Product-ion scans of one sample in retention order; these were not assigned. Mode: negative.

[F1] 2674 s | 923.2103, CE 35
small peaks: 903.2011, 641.2583, 581.4555, 801.6173, 653.1926, 555.1886, 616.0574, 779.2990, 562.9531, 725.2885, 559.1151, 874.4117, 673.4423 | mid-size peaks: 761.2106, 743.1049, 879.3161, 905.2761 | big peaks: 599.3506

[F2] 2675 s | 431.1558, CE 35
mid-size peaks: 412.3907, 343.3437, 401.1234, 311.2238, 359.1724, 315.1882, 370.2852, 137.0014, 316.0574, 302.9645, 322.9471 | big peaks: 269.1705, 371.4224, 299.1167, 286.1758, 160.1690, 399.1941, 388.1913

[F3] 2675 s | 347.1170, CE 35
small peaks: 328.2172, 186.9865, 203.2236 | mid-size peaks: 155.0384, 329.1453, 303.1604, 205.1899, 223.1158 | big peaks: 267.1214

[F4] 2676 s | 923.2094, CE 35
small peaks: 417.1754, 707.2115, 843.2360, 905.2908, 563.3773, 826.4771, 903.2602, 581.4821, 603.3343, 616.2353, 725.3012 | mid-size peaks: 555.3346, 879.3405, 671.0902, 653.2808, 743.2430 | big peaks: 599.2339, 761.1740

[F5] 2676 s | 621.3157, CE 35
small peaks: 339.1650, 471.2250, 459.1745, 267.1290, 241.1530, 577.4186, 211.2097, 501.1807, 351.0068 | mid-size peaks: 399.1364, 309.0966, 603.3021, 499.2283 | big peaks: 579.1721, 561.1786, 285.1318, 284.0400, 489.1610

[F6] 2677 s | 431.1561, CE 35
mid-size peaks: 299.2725, 413.2051, 298.0719, 369.8421, 312.8365, 360.3680, 383.2737, 161.0872, 267.0866, 271.2609, 386.4001 | big peaks: 399.2672, 269.1844, 311.0812, 387.3405, 385.2116, 369.0876, 341.1110

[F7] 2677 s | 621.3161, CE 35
small peaks: 267.0179, 241.1704, 580.2159, 327.1591, 602.6322, 255.1270 | mid-size peaks: 399.2790, 603.3745, 309.1903, 499.1651, 471.2135, 459.1148, 351.0085 | big peaks: 579.1756, 561.2455, 285.0334, 283.9984, 489.1290

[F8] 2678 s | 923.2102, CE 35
small peaks: 429.0252, 641.2392, 879.3345, 555.3602, 671.1770, 701.0312, 859.2457, 639.6221, 749.1390, 747.1850, 581.0820, 873.5876 | mid-size peaks: 761.1874, 743.2421, 905.2230, 563.3168, 616.2723 | big peaks: 599.1453

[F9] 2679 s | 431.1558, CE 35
mid-size peaks: 299.2071, 251.2486, 317.0348, 399.2848, 413.3958, 387.4699, 370.3180, 341.0042, 379.1432, 404.3175, 268.1139, 371.4114, 388.3910 | big peaks: 311.0711, 384.9885, 269.1810, 395.4261, 137.0672

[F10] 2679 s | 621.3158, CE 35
small peaks: 580.3132, 327.1537, 210.9621, 213.1286, 562.1840, 445.3214 | mid-size peaks: 399.2213, 499.0945, 603.1805, 309.1149, 283.2567, 471.0109, 241.0022 | big peaks: 579.1271, 561.1485, 285.1173, 284.0321, 489.1578

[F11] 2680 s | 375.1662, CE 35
small peaks: 199.1962, 319.1344, 240.8893, 360.2922, 307.3141, 143.0472 | mid-size peaks: 345.1617, 313.1566, 229.9925, 343.0303, 338.9808, 332.0880, 267.1566, 213.2547 | big peaks: 329.2408, 357.2587, 331.1928, 326.9648

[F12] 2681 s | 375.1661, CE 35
mid-size peaks: 327.0386, 333.2915, 357.2448, 347.3358, 269.1036, 203.1301, 314.9807, 317.1920, 339.2672, 303.0278, 196.0891, 112.9108, 150.1663, 231.2590, 199.1261 | big peaks: 329.0430, 331.3726, 345.2388

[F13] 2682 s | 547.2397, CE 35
small peaks: 512.2981, 385.0649, 487.2700, 371.1846, 293.2626, 530.2569, 513.3669, 426.3551, 505.3640, 174.9813, 429.2915, 325.2451, 427.2840 | mid-size peaks: 501.0571, 311.0501, 503.2250 | big peaks: 528.3051, 529.2928

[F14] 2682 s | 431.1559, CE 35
mid-size peaks: 372.1264, 403.3457, 344.8499, 336.3718, 400.0688 | big peaks: 270.1518, 269.1838, 414.2046, 417.2397, 342.0957, 312.2104, 389.2210, 413.1438, 251.2342, 299.1902, 300.0899, 282.9089

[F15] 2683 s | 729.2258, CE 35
mid-size peaks: 553.3015, 565.1550, 668.4968, 681.0750, 675.9576, 669.5466, 347.1873, 611.4333, 572.8661 | big peaks: 685.2912, 567.2402, 710.4478, 711.2083, 684.3622, 563.3214, 552.3757, 545.2575, 605.3483

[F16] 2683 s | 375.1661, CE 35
mid-size peaks: 327.0613, 287.2050, 339.0701, 342.1905, 160.9036, 309.2946, 281.0306, 163.1018, 360.0179, 311.0895, 201.0284, 227.0216 | big peaks: 357.2207, 329.1070, 331.3615, 345.3732, 256.1172, 315.2187

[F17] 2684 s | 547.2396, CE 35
small peaks: 530.2538, 502.5974, 415.3732, 513.3900, 220.8029, 191.0257 | mid-size peaks: 385.1673, 503.2066, 487.2050, 500.4205, 293.1885, 512.2324, 371.2612, 325.2471 | big peaks: 528.3295, 501.1331, 529.2473, 311.0439

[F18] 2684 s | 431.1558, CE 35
mid-size peaks: 296.2369, 405.0121, 357.1862, 360.3287 | big peaks: 269.1018, 388.3997, 387.3253, 312.1372, 385.2703, 386.1865, 287.3436, 340.7903, 208.9720, 414.3802, 372.3347, 417.2603, 137.0450, 370.3891

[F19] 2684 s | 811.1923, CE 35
small peaks: 634.2788, 605.1239, 703.2454, 635.3502, 563.2311, 673.0764, 792.1716, 793.2299 | big peaks: 767.1633

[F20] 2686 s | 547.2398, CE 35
small peaks: 293.0479, 500.3981, 443.3275, 511.3939, 295.1451, 503.2490, 415.2820, 512.1877, 429.3097 | mid-size peaks: 487.1639, 311.0892, 371.2878, 325.0884, 174.9698 | big peaks: 528.2859, 529.2921, 385.2096, 501.1967

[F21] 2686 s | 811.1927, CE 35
small peaks: 792.4850, 634.4147, 605.2830, 703.1232 | big peaks: 767.2039

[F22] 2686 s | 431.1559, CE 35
mid-size peaks: 414.6688, 345.2103, 285.2367, 266.9126, 312.2891, 310.2731 | big peaks: 388.3817, 413.8826, 269.7196, 389.0996, 354.0695, 372.2097, 400.1947, 268.7729, 404.2891, 300.1643, 395.3932, 251.0248

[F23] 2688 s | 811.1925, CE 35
big peaks: 767.2031

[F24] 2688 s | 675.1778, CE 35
mid-size peaks: 495.0823, 614.4838 | big peaks: 615.4716, 553.3334, 643.2335, 631.2748, 513.2352, 345.1812, 487.1871, 657.1528, 383.0981, 342.9982, 511.5311, 629.3333, 512.5571, 535.1470, 599.3863, 656.2371

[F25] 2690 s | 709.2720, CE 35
small peaks: 515.4669, 665.3470, 631.3052, 641.2789, 629.2032, 269.0617, 672.7927, 615.2894, 661.3287, 545.3808 | mid-size peaks: 659.3498, 649.2996, 533.4539, 673.4151, 679.1395, 647.3636 | big peaks: 691.2257, 677.2365

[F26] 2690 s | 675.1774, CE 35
mid-size peaks: 614.2736, 512.3232, 656.3792, 639.1986 | big peaks: 513.1968, 615.2333, 383.0790, 631.3701, 643.4472, 553.3387, 657.1530, 511.2181, 345.1663, 630.6239, 343.2292, 363.0850, 659.2309, 585.4200

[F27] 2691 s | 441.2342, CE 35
small peaks: 369.2243, 339.0856 | mid-size peaks: 397.2265, 321.2496, 307.2549, 192.0672, 271.3058, 223.0588, 234.0472, 373.2758, 309.2162, 355.2662, 167.0269, 366.0402, 297.2378, 404.1100, 162.8924 | big peaks: 395.3136

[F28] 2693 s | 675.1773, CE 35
mid-size peaks: 343.1431, 642.7895, 639.4688, 644.5919, 555.8738, 643.8692, 500.3114, 648.5742, 487.3162, 617.2982, 492.1780, 585.3745 | big peaks: 657.2618, 514.2572, 658.0749, 616.2935, 615.2278, 632.3858

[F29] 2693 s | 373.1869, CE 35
mid-size peaks: 355.3372, 179.0347, 311.1413, 319.1660, 199.1740, 337.0232, 287.3059, 285.2083, 281.1334, 315.2298, 243.2356, 331.1028, 296.9608, 268.2537 | big peaks: 313.1488, 343.2184, 358.1774, 219.0530

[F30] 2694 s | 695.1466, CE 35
small peaks: 431.0765, 658.2441, 634.4793, 574.2254 | mid-size peaks: 563.3469, 650.3254, 269.0380, 501.4401, 665.4721, 659.3720, 357.2653, 615.2670, 509.2571, 635.3249 | big peaks: 677.3721, 651.1703, 519.3535, 676.1701

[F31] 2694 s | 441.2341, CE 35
mid-size peaks: 265.1797, 338.2085, 408.4617, 237.0537, 218.9178, 379.3112, 383.3784 | big peaks: 295.2823, 395.1730, 321.1677, 397.2188, 365.1032, 423.1330, 399.1817, 261.0936, 411.1922, 189.1704, 162.8186

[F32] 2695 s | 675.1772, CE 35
mid-size peaks: 399.8430, 640.4025 | big peaks: 616.2748, 657.2579, 615.4094, 514.3471, 658.2591, 586.3963, 495.9064, 511.2712, 614.4666, 510.5105, 643.5273, 513.1898, 599.6078, 632.3112, 595.3624, 309.2279

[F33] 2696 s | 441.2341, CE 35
mid-size peaks: 321.1967, 190.9290, 307.8016, 279.3029, 397.4297 | big peaks: 277.2141, 232.9930, 422.9969, 339.3941, 414.1920, 192.9873, 162.0956, 394.9713, 295.2819, 382.9183, 314.9048, 215.8591, 219.2543

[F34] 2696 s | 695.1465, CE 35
small peaks: 634.1486, 357.1912, 659.4189, 501.4197, 339.2139, 518.1777, 545.2320, 310.8284 | mid-size peaks: 269.0880, 509.2252, 635.2379, 563.1927, 574.2770, 665.3038 | big peaks: 677.4323, 651.1981, 519.3937, 676.3161

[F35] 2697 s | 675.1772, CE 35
mid-size peaks: 470.1363, 644.1761, 492.2978, 631.4556, 566.6889, 518.2071 | big peaks: 657.3058, 615.4026, 514.0052, 438.2780, 556.0807, 616.2628, 346.4276, 658.3171, 639.2291, 298.2508, 643.2788, 632.3940

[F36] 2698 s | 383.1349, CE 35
small peaks: 341.0939, 311.3222, 272.1914, 363.0713, 295.1707 | mid-size peaks: 164.1221 | big peaks: 179.0837

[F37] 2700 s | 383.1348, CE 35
small peaks: 323.1870, 365.1712, 339.1241, 338.1845 | mid-size peaks: 164.0067, 341.1804 | big peaks: 179.0758

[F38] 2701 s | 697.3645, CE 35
small peaks: 635.4585, 660.5347, 636.7966 | mid-size peaks: 359.4397, 503.4323, 609.3405, 667.3838, 617.4848, 649.3644, 520.3970, 637.4504, 661.4742, 561.3071, 433.2989 | big peaks: 679.3591, 678.5663, 521.3920, 653.2040

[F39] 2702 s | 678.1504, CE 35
mid-size peaks: 633.2856, 663.7979, 501.3469, 520.4385, 645.2709, 497.4313, 488.7703, 591.4297, 601.4054, 521.2432, 619.2560, 606.1502, 442.5276, 618.3375, 556.0226 | big peaks: 659.2462, 660.3575, 634.0870

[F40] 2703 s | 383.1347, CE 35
small peaks: 339.1737, 355.9834, 291.0090, 322.1455, 296.7475, 176.9107 | mid-size peaks: 164.0612, 365.2978, 323.1926, 341.1684 | big peaks: 179.0764

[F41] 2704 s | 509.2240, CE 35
small peaks: 333.1661, 449.2474, 467.2000, 377.4647, 465.1259, 175.0486, 441.4788, 481.5706, 375.2825, 361.0818, 345.2916, 328.7131, 447.3186, 331.3893 | mid-size peaks: 491.3068, 329.3754 | big peaks: 463.2209, 347.2682

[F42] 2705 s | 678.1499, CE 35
mid-size peaks: 556.4249, 513.2179, 617.4630, 502.1469, 641.7513, 519.3986, 568.9800, 501.4587, 573.1392, 497.5563, 341.2999, 557.1785, 548.7216, 631.3461, 453.9081 | big peaks: 633.7994, 659.3734, 660.3065

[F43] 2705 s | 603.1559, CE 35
small peaks: 427.2296, 541.2713, 297.2111, 560.0677, 271.0699, 385.3574, 545.7338 | mid-size peaks: 557.1423, 585.2546, 417.2460, 315.2079, 399.2933, 173.1616, 471.2208 | big peaks: 559.1576, 429.1218, 447.1866, 403.2829

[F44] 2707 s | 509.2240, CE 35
small peaks: 491.3047, 347.3650, 329.3815 | big peaks: 463.2070

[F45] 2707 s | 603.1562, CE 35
small peaks: 271.1266, 499.2603, 285.0842, 449.2689, 206.9404, 527.5544, 526.9505, 427.1277, 297.1330 | mid-size peaks: 585.2009, 417.2084, 314.9901, 399.0967 | big peaks: 429.2121, 559.2444, 447.1594, 403.2626, 557.2519

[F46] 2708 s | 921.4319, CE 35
mid-size peaks: 419.3934, 572.1834, 831.2888, 872.5919, 599.1780, 887.1441, 399.3569, 587.2282 | big peaks: 903.4031, 759.4223, 861.5171, 745.2913, 877.4343, 661.4351, 563.0908, 457.1962, 490.8794, 711.5595

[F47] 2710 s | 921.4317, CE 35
mid-size peaks: 745.3656, 387.3708, 637.3820, 568.0085, 641.4214, 441.2933, 902.1987, 699.3541, 627.2386, 845.5258, 456.7631, 803.6755, 879.6414 | big peaks: 903.5392, 877.1277, 859.5735, 684.5125, 705.8089

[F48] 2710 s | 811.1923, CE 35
small peaks: 635.3138, 731.3918 | big peaks: 767.1265

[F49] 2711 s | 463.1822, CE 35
small peaks: 156.9663, 342.0975, 345.1824, 417.3186 | mid-size peaks: 331.2280, 445.1933, 175.0552, 403.2390, 148.9684, 191.0640, 173.0890, 300.0669, 293.1108, 416.3780 | big peaks: 193.0837, 235.1254, 301.2122, 337.2029

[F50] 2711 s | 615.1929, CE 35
small peaks: 285.1356, 241.1263, 215.1384, 596.1819, 555.2233 | mid-size peaks: 399.1621, 417.1332, 597.2557, 373.1512 | big peaks: 541.1968, 553.3301, 571.3176

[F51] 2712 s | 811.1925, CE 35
big peaks: 767.1371

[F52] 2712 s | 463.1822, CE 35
small peaks: 342.1721, 156.9604, 355.0721, 343.1612, 215.1281 | mid-size peaks: 337.0641, 445.2195, 331.2255, 300.2789, 191.1055, 174.9866, 403.1817, 293.1282, 148.9885, 173.1007 | big peaks: 193.0401, 235.0696, 301.0449

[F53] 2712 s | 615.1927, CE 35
small peaks: 285.1486, 215.1703, 596.4076, 555.1976 | mid-size peaks: 399.1582, 417.1771, 597.2538, 373.2374 | big peaks: 541.1774, 553.2549, 571.2816

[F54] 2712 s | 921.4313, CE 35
mid-size peaks: 417.0787, 779.1238, 745.3721, 572.3278, 780.3077, 521.0243, 741.0367, 904.0971 | big peaks: 759.4977, 729.5290, 373.3209, 743.4324, 727.2055, 695.4633, 903.0496, 507.2408, 612.5104, 746.5051

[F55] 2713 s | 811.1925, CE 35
big peaks: 767.2315

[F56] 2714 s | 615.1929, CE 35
small peaks: 285.0998, 241.1392, 215.1012, 355.1713 | mid-size peaks: 373.1319, 597.1552, 417.1801 | big peaks: 541.2717, 553.2026, 571.2000, 399.1458

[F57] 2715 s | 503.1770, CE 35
small peaks: 209.1541, 293.1418, 233.1061 | mid-size peaks: 457.1533, 161.0228 | big peaks: 371.2601

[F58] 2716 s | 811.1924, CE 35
small peaks: 649.4562, 732.3639, 636.3090, 731.4157, 635.4822, 793.3619, 794.3763 | mid-size peaks: 767.6677 | big peaks: 768.3475

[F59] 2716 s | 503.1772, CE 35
small peaks: 209.1241, 233.0604, 293.2271, 191.0708 | mid-size peaks: 457.1236, 160.9472 | big peaks: 371.2802

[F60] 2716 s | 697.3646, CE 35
small peaks: 447.3512, 561.3910, 609.4120, 617.4290, 591.4970 | mid-size peaks: 359.3435, 637.4043, 667.3299, 520.3937, 649.5469, 565.3112, 661.4114, 576.4041, 653.4326, 503.4043 | big peaks: 679.4577, 521.4814, 678.3656

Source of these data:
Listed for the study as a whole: Petroselinum crispum, blank sample
Acquired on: LTQ-FT (Thermo Fisher Scientific)
Sample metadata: cultivar: Paramount; organism: Petroselinum crispum; treatment: greenhouse grown; tissue: shoot
Dataset: LC-MS analysis of parsley
